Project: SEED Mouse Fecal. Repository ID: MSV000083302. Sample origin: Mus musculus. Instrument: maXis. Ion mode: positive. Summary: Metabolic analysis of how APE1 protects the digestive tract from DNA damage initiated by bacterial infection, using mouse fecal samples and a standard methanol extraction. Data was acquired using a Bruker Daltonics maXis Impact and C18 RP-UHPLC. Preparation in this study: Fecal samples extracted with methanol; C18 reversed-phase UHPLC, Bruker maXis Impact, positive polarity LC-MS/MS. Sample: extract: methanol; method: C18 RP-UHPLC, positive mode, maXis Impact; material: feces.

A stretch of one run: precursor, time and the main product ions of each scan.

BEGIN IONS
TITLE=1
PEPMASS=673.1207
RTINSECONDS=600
660.431 1
660.681 2
660.934 1
661.182 1
671.436 6
673.120 100
END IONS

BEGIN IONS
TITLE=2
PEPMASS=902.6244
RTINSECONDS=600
843.895 1
858.570 1
902.625 100
END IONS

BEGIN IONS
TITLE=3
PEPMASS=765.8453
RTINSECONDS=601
762.995 1
763.243 1
763.497 1
763.749 1
765.845 100
END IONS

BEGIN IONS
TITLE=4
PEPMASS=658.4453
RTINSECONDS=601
609.745 1
610.082 1
638.418 2
638.669 3
638.918 3
639.170 2
639.421 1
656.422 1
656.673 2
656.925 2
658.445 100
END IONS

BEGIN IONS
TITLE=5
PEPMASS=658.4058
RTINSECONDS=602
609.712 1
610.046 1
638.379 2
638.630 3
638.880 2
639.132 1
639.383 1
656.383 1
656.633 2
656.884 1
658.405 100
END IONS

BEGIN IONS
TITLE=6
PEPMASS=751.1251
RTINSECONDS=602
702.429 1
730.430 1
751.125 100
END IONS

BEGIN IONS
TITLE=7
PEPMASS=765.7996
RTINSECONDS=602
721.776 1
722.109 1
730.183 1
730.432 1
763.199 1
765.800 100
END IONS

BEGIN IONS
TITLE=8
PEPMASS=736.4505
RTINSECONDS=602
687.422 1
687.756 2
688.090 1
688.421 1
716.772 1
717.106 1
718.924 1
719.175 2
719.426 1
719.675 1
736.450 100
END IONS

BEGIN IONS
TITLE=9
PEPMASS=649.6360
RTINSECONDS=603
117.084 2
175.122 2
351.204 2
361.197 3
366.208 2
380.226 3
389.226 3
395.227 4
409.241 3
409.743 2
419.237 3
424.246 4
424.748 2
438.261 4
447.267 4
453.266 4
453.768 3
467.282 2
477.277 2
482.287 4
482.787 2
496.298 2
511.304 3
540.321 2
609.376 3
609.714 2
624.051 7
624.386 7
624.719 5
625.054 2
628.721 2
629.056 2
638.379 2
646.131 2
648.055 4
649.636 100
END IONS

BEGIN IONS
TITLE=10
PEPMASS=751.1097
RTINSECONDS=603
750.103 1
750.437 2
750.775 87
751.110 100
751.445 69
END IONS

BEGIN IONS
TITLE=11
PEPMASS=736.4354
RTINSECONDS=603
687.743 1
688.075 1
718.909 1
719.159 2
719.411 1
719.663 1
736.436 100
END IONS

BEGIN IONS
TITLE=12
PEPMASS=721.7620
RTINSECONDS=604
658.059 1
672.732 2
673.069 3
673.402 2
673.738 1
702.082 1
702.415 2
702.749 1
707.903 1
708.153 2
708.408 2
708.656 1
718.910 8
719.160 14
719.411 12
719.661 7
719.912 4
720.165 1
721.761 100
END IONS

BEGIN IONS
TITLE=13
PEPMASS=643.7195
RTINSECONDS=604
624.041 1
624.371 1
627.359 4
627.610 6
627.861 4
628.111 2
628.365 1
643.718 100
END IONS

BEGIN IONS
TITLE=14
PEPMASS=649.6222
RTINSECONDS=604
117.081 3
175.118 3
313.172 2
361.192 2
366.201 4
380.216 5
389.221 5
395.219 8
395.720 3
409.235 5
419.228 4
424.237 8
424.739 3
438.254 6
447.257 6
453.258 7
453.758 3
467.273 4
467.772 3
477.264 3
482.275 6
482.779 3
496.294 3
505.294 2
511.294 4
540.313 3
569.330 2
624.039 3
624.373 4
624.706 2
628.709 7
629.045 7
629.382 3
638.367 2
648.044 2
649.622 100
END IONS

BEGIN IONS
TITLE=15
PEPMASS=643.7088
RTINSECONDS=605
627.352 3
627.602 4
627.852 2
628.103 1
628.353 1
643.708 100
END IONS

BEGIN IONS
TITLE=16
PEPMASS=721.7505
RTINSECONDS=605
672.725 1
673.059 1
673.392 1
707.893 1
708.144 2
708.396 1
708.646 1
718.899 5
719.149 8
719.401 7
719.652 4
719.901 2
720.153 1
721.750 100
END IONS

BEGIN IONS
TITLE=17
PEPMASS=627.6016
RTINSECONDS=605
108.074 1
117.080 1
609.353 7
609.690 6
610.025 3
610.363 1
616.346 1
624.026 5
624.360 11
624.696 10
625.031 3
625.360 1
627.602 100
END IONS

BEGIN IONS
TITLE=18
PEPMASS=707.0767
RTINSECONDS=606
658.050 2
658.383 4
658.717 3
659.052 1
671.621 1
686.382 1
686.632 1
686.885 1
687.395 3
687.731 2
688.065 1
704.069 1
704.136 1
704.394 2
704.641 1
704.735 1
707.077 100
END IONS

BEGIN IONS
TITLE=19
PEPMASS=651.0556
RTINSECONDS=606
389.214 5
395.211 5
409.228 5
424.231 6
438.245 5
447.251 5
453.252 5
467.266 4
482.269 6
628.700 27
629.034 30
629.368 19
629.702 6
638.355 10
638.606 11
638.857 7
649.362 100
END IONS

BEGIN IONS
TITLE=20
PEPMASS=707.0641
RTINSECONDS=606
658.036 1
658.371 2
658.706 1
659.037 1
686.372 1
686.622 1
687.383 1
687.718 1
703.877 1
704.123 1
704.376 1
707.063 100
END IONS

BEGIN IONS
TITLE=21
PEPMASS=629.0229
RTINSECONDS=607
609.341 2
609.676 1
616.335 1
616.584 1
616.835 1
627.339 21
629.023 100
END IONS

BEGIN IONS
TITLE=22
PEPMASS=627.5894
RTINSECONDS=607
108.073 2
175.112 1
447.242 2
563.316 2
609.340 4
609.677 4
610.011 2
621.348 1
624.018 3
624.348 4
624.683 4
625.017 2
625.357 1
627.590 100
END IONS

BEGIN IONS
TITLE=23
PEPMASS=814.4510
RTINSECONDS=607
736.075 1
736.411 1
736.747 1
751.082 1
765.426 1
765.759 1
766.093 1
766.428 1
770.430 1
799.438 1
811.430 1
814.451 100
END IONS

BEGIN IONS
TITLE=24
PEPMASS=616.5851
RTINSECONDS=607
115.063 1
117.077 1
175.111 2
186.102 1
233.148 1
313.163 1
331.172 2
351.189 1
371.201 2
380.201 2
389.208 3
409.220 2
409.721 1
437.232 1
438.237 2
438.739 1
447.245 4
467.255 2
496.275 2
496.772 1
505.278 3
525.288 1
539.949 2
554.314 1
563.313 1
603.346 1
613.452 1
616.585 100
END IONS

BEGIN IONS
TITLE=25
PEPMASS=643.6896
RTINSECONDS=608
627.332 1
627.582 1
627.833 1
643.689 100
END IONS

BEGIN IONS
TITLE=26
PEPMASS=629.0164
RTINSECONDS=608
616.326 1
616.577 1
627.331 8
629.016 100
END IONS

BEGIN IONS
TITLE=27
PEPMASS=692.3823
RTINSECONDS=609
643.356 1
643.689 3
644.023 2
644.359 1
672.703 1
673.036 1
674.858 3
675.107 4
675.357 3
675.610 2
675.859 1
689.358 1
692.382 100
END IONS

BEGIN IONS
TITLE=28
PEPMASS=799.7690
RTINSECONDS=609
721.395 1
721.734 1
750.742 1
751.077 1
751.411 1
751.744 1
799.769 100
END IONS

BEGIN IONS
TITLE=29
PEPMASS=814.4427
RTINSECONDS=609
736.067 1
770.088 2
770.422 2
770.757 1
771.092 1
799.771 1
814.442 100
END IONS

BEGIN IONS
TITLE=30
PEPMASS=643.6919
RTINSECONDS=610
627.335 1
627.586 1
627.834 1
641.845 1
642.093 1
643.692 100
END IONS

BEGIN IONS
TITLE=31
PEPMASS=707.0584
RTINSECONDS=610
675.108 1
686.616 1
707.058 100
END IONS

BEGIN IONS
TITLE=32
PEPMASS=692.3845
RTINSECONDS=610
643.690 1
644.025 1
674.860 2
675.111 3
675.360 2
675.612 1
675.861 1
692.385 100
END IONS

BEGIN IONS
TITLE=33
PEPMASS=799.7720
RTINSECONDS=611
755.416 1
755.750 1
756.085 1
799.772 100
END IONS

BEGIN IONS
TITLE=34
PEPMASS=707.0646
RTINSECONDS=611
675.117 1
675.366 1
707.065 100
END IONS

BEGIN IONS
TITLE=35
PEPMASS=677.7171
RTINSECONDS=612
629.023 2
629.358 2
663.859 3
664.112 4
664.361 2
664.614 1
674.865 15
675.116 21
675.367 17
675.618 10
675.868 5
676.119 2
677.717 100
END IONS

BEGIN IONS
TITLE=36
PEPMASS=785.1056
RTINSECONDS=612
736.415 1
741.084 1
766.665 1
766.914 1
785.105 100
END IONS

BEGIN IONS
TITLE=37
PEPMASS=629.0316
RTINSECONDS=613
627.348 2
629.031 100
END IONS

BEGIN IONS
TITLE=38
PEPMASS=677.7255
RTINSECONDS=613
629.032 1
629.369 1
663.869 2
664.119 2
664.369 2
664.621 1
674.873 7
675.124 10
675.376 9
675.625 5
675.876 2
676.126 1
677.725 100
END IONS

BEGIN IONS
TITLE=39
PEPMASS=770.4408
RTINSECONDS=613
721.746 1
755.424 1
755.667 1
755.913 1
766.669 1
766.920 1
767.172 1
767.424 1
770.441 100
END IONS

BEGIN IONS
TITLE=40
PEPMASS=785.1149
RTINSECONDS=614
740.756 1
741.093 1
741.426 1
785.115 100
END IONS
